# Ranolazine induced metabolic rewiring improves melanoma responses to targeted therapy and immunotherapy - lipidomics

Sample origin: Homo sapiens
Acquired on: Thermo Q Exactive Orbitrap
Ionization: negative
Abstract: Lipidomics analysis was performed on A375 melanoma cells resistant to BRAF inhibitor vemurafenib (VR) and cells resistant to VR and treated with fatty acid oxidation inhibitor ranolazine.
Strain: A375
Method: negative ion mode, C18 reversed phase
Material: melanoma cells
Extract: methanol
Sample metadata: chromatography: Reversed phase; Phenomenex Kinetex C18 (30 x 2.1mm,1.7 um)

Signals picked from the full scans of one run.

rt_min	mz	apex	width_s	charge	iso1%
0.69	491.193	7.6e4	11	1	31
0.69	164.895	2.3e4	34	-	-
0.69	151.039	1.6e4	105	-	-
0.69	146.081	1.5e4	10	-	-
0.69	235.134	1.2e4	13	-	-
0.69	142.086	1.1e4	4	-	-
0.69	212.129	1.1e4	13	-	-
0.69	220.960	1.1e4	4	-	-
0.69	250.145	1.1e4	18	-	-
0.69	161.035	8.0e3	3	-	-
0.70	417.069	3.3e4	4	-	-
0.70	156.066	1.5e4	33	-	-
0.70	345.155	1.3e4	6	-	-
0.70	203.904	1.3e4	21	-	-
0.70	136.076	1.2e4	14	-	-
0.70	180.923	1.2e4	18	-	-
0.70	235.961	1.2e4	14	-	-
0.70	169.050	1.2e4	16	-	-
0.70	294.914	1.1e4	14	-	-
0.70	403.271	8.4e3	11	-	-
0.70	218.999	7.9e3	11	-	-
0.70	143.070	1.2e5	25	-	-
0.70	160.973	1.4e4	16	-	-
0.70	313.079	1.3e4	10	-	-
0.70	174.946	1.2e4	14	-	-
0.70	193.086	1.0e4	10	-	-
0.70	274.887	9.4e3	3	-	-
0.70	171.077	9.4e3	7	-	-
0.71	163.087	3.5e4	27	-	-
0.71	130.040	2.9e4	31	-	-
0.71	138.055	2.2e4	39	-	-
0.71	441.167	2.1e4	14	-	-
0.71	225.124	2.0e4	8	-	-
0.71	194.093	1.9e4	19	-	-
0.71	146.071	1.9e4	26	-	-
0.71	417.259	1.9e4	6	-	-
0.71	208.109	1.7e4	21	-	-
0.71	170.081	1.5e4	13	-	-
0.71	142.050	1.2e4	39	-	-
0.71	316.213	1.1e4	8	-	-
